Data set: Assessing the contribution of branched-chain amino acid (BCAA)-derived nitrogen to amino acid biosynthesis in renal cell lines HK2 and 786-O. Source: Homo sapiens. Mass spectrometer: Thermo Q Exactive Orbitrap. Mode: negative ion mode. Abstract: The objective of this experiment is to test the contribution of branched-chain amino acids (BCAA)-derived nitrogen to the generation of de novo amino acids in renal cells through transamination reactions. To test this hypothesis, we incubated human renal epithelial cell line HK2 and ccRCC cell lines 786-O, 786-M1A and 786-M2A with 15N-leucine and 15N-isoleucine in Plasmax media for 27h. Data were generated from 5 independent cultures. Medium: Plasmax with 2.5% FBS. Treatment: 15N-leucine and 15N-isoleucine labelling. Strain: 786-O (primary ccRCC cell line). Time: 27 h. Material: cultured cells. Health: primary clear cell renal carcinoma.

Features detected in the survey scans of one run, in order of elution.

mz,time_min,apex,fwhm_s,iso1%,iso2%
432.855,12.31,1.8e5,47,-,-
135.945,12.31,1.3e5,15,-,-
406.033,12.31,1.0e5,12,-,-
514.822,12.31,9.7e4,14,-,-
125.900,12.33,2.6e5,26,-,-
608.835,12.33,2.4e5,30,-,-
194.919,12.33,2.2e5,8,-,-
352.889,12.33,1.7e5,30,-,-
526.822,12.33,1.5e5,14,-,-
315.878,12.33,1.4e5,17,-,-
176.911,12.33,1.3e5,10,-,-
332.890,12.33,9.2e4,19,-,-
264.160,12.33,8.0e4,14,-,-
680.786,12.33,7.4e4,24,-,-
194.971,12.36,1.8e5,19,-,-
624.799,12.36,1.5e5,10,-,-
238.910,12.36,1.5e5,24,-,-
535.035,12.36,1.2e5,10,-,-
513.821,12.36,1.1e5,15,-,-
335.878,12.36,1.1e5,9,-,-
654.761,12.36,9.2e4,5,-,-
149.060,12.36,6.9e4,14,-,-
121.029,12.38,7.9e5,42,-,-
176.943,12.38,3.3e5,23,-,-
195.950,12.38,1.6e5,34,-,-
96.957,12.38,1.5e5,14,-,-
364.943,12.38,1.1e5,15,-,-
176.950,12.38,8.1e4,14,-,-
266.967,12.40,5.4e5,16,-,-
194.955,12.40,3.1e5,21,-,-
112.040,12.40,1.2e5,22,-,-
201.975,12.40,8.4e4,28,-,-
338.988,12.40,8.1e4,16,-,-
392.904,12.40,7.4e4,16,-,-
96.997,12.40,4.9e4,14,-,-
129.092,12.42,5.2e5,75,-,-
116.959,12.42,7.9e4,9,-,-
157.050,12.42,6.9e4,6,-,-
415.844,12.42,6.8e4,22,-,-
194.958,12.44,1.4e5,15,-,-
78.956,12.44,9.8e4,9,-,-
663.022,12.44,7.8e4,9,-,-
316.909,12.44,6.5e4,14,-,-
132.946,12.44,6.3e4,28,-,-
98.956,12.46,6.3e5,28,-,-
282.019,12.46,3.7e5,10,24,-
587.028,12.46,2.2e5,10,-,-
176.928,12.46,2.1e5,22,-,-
88.040,12.46,1.8e5,189,-,-
125.900,12.46,1.6e5,6,-,-
293.927,12.46,9.9e4,6,-,-
335.100,12.46,9.0e4,10,-,-
96.950,12.46,5.9e4,27,-,-
387.010,12.46,5.6e4,11,-,-
402.994,12.48,3.0e5,10,-,-
289.032,12.48,1.5e5,10,-,-
685.004,12.48,1.4e5,10,-,-
212.889,12.48,1.1e5,20,-,-
265.147,12.48,1.1e5,49,-,-
403.991,12.48,8.8e4,8,-,-
187.900,12.48,8.3e4,8,-,-
133.027,12.48,7.7e4,8,-,-
266.957,12.48,6.9e4,13,-,-
96.952,12.48,6.7e4,29,-,-
175.035,12.50,2.6e5,10,-,-
220.899,12.50,1.0e5,68,-,-
137.940,12.50,7.2e4,11,-,-
161.045,12.50,6.4e4,8,-,-
219.102,12.50,5.7e4,19,-,-
132.030,12.52,1.8e5,11,-,-
176.032,12.52,8.5e4,11,-,-
125.097,12.52,7.9e4,292,-,-
176.928,12.55,1.7e5,19,-,-
315.878,12.55,9.2e4,9,-,-
572.788,12.55,8.0e4,14,-,-
315.057,12.55,6.0e4,29,-,-
371.065,12.55,5.7e4,9,-,-
113.035,12.55,5.5e4,11,-,-
691.777,12.55,5.3e4,23,-,-
137.024,12.55,4.9e4,28,-,-
196.932,12.57,1.8e5,31,-,-
92.021,12.57,9.4e4,307,-,-
122.967,12.57,8.1e4,16,-,-
281.248,12.57,7.3e4,19,-,-
363.124,12.57,7.3e4,18,-,-
251.148,12.57,5.8e4,13,-,-
224.762,12.57,4.6e4,28,-,-
168.981,12.59,4.9e5,14,-,-
96.957,12.59,1.8e5,15,-,-
632.780,12.59,1.4e5,31,-,-
234.157,12.59,9.1e4,8,-,-
153.071,12.59,8.4e4,6,-,-
631.797,12.59,7.5e4,13,-,-
93.018,12.59,4.7e4,23,-,-
84.009,12.61,6.8e5,15,-,-
125.900,12.61,2.0e5,14,-,-
130.050,12.61,1.3e5,24,-,-
209.030,12.61,1.1e5,18,-,-
149.009,12.61,8.4e4,11,-,-
311.167,12.61,5.3e4,4,-,-
